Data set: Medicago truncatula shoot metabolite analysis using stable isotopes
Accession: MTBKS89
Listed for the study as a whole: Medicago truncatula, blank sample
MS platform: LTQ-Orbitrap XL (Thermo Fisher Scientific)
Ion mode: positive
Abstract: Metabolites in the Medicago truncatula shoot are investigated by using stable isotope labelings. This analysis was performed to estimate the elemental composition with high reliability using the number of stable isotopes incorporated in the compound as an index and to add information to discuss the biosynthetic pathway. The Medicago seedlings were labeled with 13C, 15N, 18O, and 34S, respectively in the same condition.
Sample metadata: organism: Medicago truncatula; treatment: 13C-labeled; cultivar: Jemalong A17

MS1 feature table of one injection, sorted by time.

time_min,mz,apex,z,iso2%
19.12,408.647,2.3e5,2,-
19.12,373.209,2.3e5,-,-
19.12,893.357,2.3e5,-,-
19.12,792.356,2.2e5,-,-
19.12,915.339,2.1e5,-,-
19.12,490.234,2.1e5,-,-
19.12,464.147,2.0e5,-,-
19.12,778.340,1.9e5,1,53
19.12,436.145,1.9e5,-,-
19.12,238.074,1.9e5,-,-
19.12,777.337,1.9e5,-,-
19.12,455.117,1.9e5,1,-
19.12,892.354,1.9e5,-,-
19.12,239.077,1.8e5,-,-
19.12,254.078,1.8e5,-,-
19.12,791.353,1.7e5,-,-
19.12,914.336,1.7e5,-,-
19.12,776.333,1.7e5,-,-
19.12,913.332,1.6e5,-,-
19.12,573.222,1.6e5,2,-
19.12,891.350,1.6e5,-,-
19.12,671.319,1.5e5,-,-
19.12,775.330,1.5e5,-,-
19.12,912.391,1.5e5,-,-
19.12,407.142,1.5e5,-,-
19.12,572.219,1.4e5,2,-
19.12,799.318,1.4e5,-,-
19.12,798.315,1.4e5,-,-
19.12,406.640,1.4e5,-,-
19.12,800.322,1.3e5,1,60
19.12,796.309,1.3e5,-,-
19.12,910.384,1.3e5,-,-
19.12,240.081,1.3e5,-,-
19.12,790.350,1.2e5,-,-
19.12,912.329,1.2e5,-,-
19.12,463.144,1.2e5,-,-
19.12,127.039,1.2e5,-,-
19.15,354.147,6.6e5,-,-
19.15,682.294,5.8e5,-,-
19.15,680.288,5.1e5,-,-
19.15,683.297,5.0e5,1,23
19.15,257.088,4.9e5,-,-
19.15,679.284,4.1e5,-,-
19.15,377.223,4.0e5,-,-
19.15,255.081,3.9e5,-,-
19.15,350.133,3.4e5,2,-
19.15,258.091,3.3e5,-,-
19.15,343.171,3.0e5,-,-
19.15,205.571,2.7e5,-,-
19.15,678.281,2.3e5,-,-
19.15,407.644,1.9e5,-,-
19.15,237.071,1.6e5,-,-
19.15,511.162,1.6e5,-,-
19.15,514.710,1.5e5,2,-
19.15,349.633,1.5e5,-,-
19.15,585.235,1.4e5,-,-
19.15,513.707,1.4e5,2,-
19.15,494.155,1.4e5,-,-
19.15,512.165,1.3e5,-,-
19.15,586.239,1.2e5,-,-
19.15,513.169,1.2e5,-,-
19.15,510.159,1.2e5,-,-
19.15,659.309,1.2e5,-,-
19.17,205.069,2.6e5,-,-
19.17,204.568,1.9e5,-,-
19.17,206.073,1.5e5,-,-
19.17,546.210,1.2e5,-,-
19.17,357.178,1.2e5,-,-
19.20,155.155,6.4e5,1,-
19.23,461.200,4.8e5,1,-
19.23,456.245,4.4e5,1,-
19.23,455.272,2.5e5,-,-
19.23,453.265,2.5e5,-,-
19.23,454.269,2.3e5,-,-
19.23,239.086,2.3e5,-,-
19.23,452.262,2.3e5,-,-
19.23,456.275,2.0e5,-,-
19.23,484.276,1.8e5,-,-
19.23,449.252,1.7e5,-,-
19.23,451.259,1.7e5,-,-
19.23,450.255,1.6e5,-,-
19.23,448.248,1.5e5,-,-
19.23,457.279,1.3e5,-,-
19.23,295.103,1.3e5,-,-
19.23,447.245,1.3e5,-,-
19.23,444.235,1.3e5,-,-
19.23,445.238,1.2e5,-,-
19.23,446.242,1.2e5,-,-
19.26,224.114,2.2e5,-,-
19.26,223.111,1.8e5,-,-
19.26,225.117,1.8e5,-,-
19.26,222.107,1.3e5,-,-
19.26,367.151,1.3e5,-,-
19.33,406.208,5.5e5,1,-
19.33,209.118,2.6e5,-,-
19.33,411.163,2.2e5,-,-
19.37,1079.101,2.1e5,3,-
19.37,925.517,1.3e5,-,-
19.37,386.239,1.2e5,-,-
19.40,453.234,1.6e5,-,-
19.44,316.212,2.7e5,-,-
19.44,158.003,2.2e5,-,-
19.44,130.159,1.5e5,-,-
19.44,173.030,1.2e5,-,-
19.48,167.013,3.6e5,-,-
19.48,125.986,2.5e5,-,-
19.48,184.003,1.3e5,-,-
19.55,469.175,2.3e5,1,-
19.55,468.172,1.3e5,-,-
19.55,251.143,1.2e5,-,-
19.59,406.208,5.7e5,1,-
19.59,209.118,2.6e5,1,-
19.59,160.142,1.7e5,-,-
19.59,468.267,1.6e5,-,-
19.59,467.264,1.4e5,-,-
19.59,159.139,1.4e5,-,-
19.59,469.271,1.3e5,-,-
19.59,432.226,1.2e5,-,-
19.59,161.146,1.2e5,-,-
19.62,411.163,1.7e5,1,-
19.65,205.082,5.0e5,-,-
19.65,207.089,4.9e5,-,-
19.65,286.137,4.9e5,-,-
19.65,310.216,2.9e5,-,-
19.65,206.086,2.8e5,-,-
19.65,285.134,2.6e5,-,-
19.65,283.127,2.5e5,-,-
19.65,309.213,1.6e5,-,-
19.65,284.130,1.3e5,-,-
19.65,528.316,1.2e5,-,-
19.75,372.151,4.8e5,-,-
19.75,371.148,4.5e5,-,-
19.75,370.145,3.2e5,-,-
19.75,369.141,2.1e5,-,-
19.75,378.171,1.8e5,-,-
19.79,373.155,3.9e5,-,-
19.79,376.165,2.7e5,-,-
19.79,377.168,2.5e5,-,-
19.79,375.161,2.0e5,-,-
19.79,374.158,1.9e5,-,-
19.79,376.103,1.4e5,-,-
19.79,377.107,1.3e5,-,-
19.79,368.138,1.2e5,-,-
19.83,389.196,2.6e5,1,-
19.83,403.211,2.1e5,-,-
19.83,386.186,2.0e5,-,-
19.83,404.214,1.7e5,-,-
19.83,113.096,1.5e5,-,-
19.83,402.207,1.5e5,-,-
19.86,388.192,3.0e5,-,-
19.86,387.189,2.7e5,-,-
19.86,388.255,2.0e5,-,-
19.93,314.164,2.7e5,-,-
19.97,308.144,3.1e5,-,-
19.97,313.161,2.8e5,-,-
19.97,312.158,2.5e5,-,-
19.97,307.141,2.2e5,-,-
19.97,311.154,2.0e5,-,-
19.97,310.151,1.5e5,-,-
19.97,309.147,1.4e5,-,-
19.97,330.126,1.4e5,-,-
19.97,306.137,1.4e5,-,-
19.97,325.171,1.3e5,-,-
19.97,335.143,1.3e5,-,-
20.01,417.183,2.2e5,-,-
20.01,410.221,2.1e5,-,-
20.01,416.180,1.8e5,-,-
20.01,127.112,1.5e5,-,-
20.01,345.169,1.5e5,-,-
20.05,412.228,6.0e5,-,-
20.05,411.225,5.0e5,-,-
20.05,406.208,3.6e5,1,-
20.05,389.203,1.9e5,-,-
20.05,388.200,1.8e5,-,-
20.05,411.163,1.4e5,-,-
20.08,390.207,1.9e5,-,-
20.08,391.211,1.9e5,-,-
20.08,392.214,1.8e5,-,-
20.08,393.217,1.4e5,-,-
20.12,401.222,3.3e5,-,-
20.12,450.237,3.3e5,-,-
20.12,402.225,2.0e5,-,-
20.12,403.229,1.8e5,-,-
20.12,405.174,1.2e5,-,-
20.12,365.135,1.2e5,-,-
20.16,451.241,3.6e5,-,-
20.16,452.244,3.2e5,-,-
20.16,449.234,2.5e5,-,-
20.16,453.247,2.1e5,1,-
20.16,448.231,1.6e5,-,-
20.16,238.130,1.3e5,-,-
20.16,239.133,1.2e5,-,-
20.20,683.294,2.5e5,1,16
20.23,307.093,6.3e5,-,-
20.23,310.103,6.2e5,1,-
20.23,309.100,5.8e5,-,-
20.23,308.096,5.7e5,-,-
20.23,280.177,1.7e5,-,-
20.26,424.305,6.7e5,1,-
20.26,209.154,6.0e5,-,-
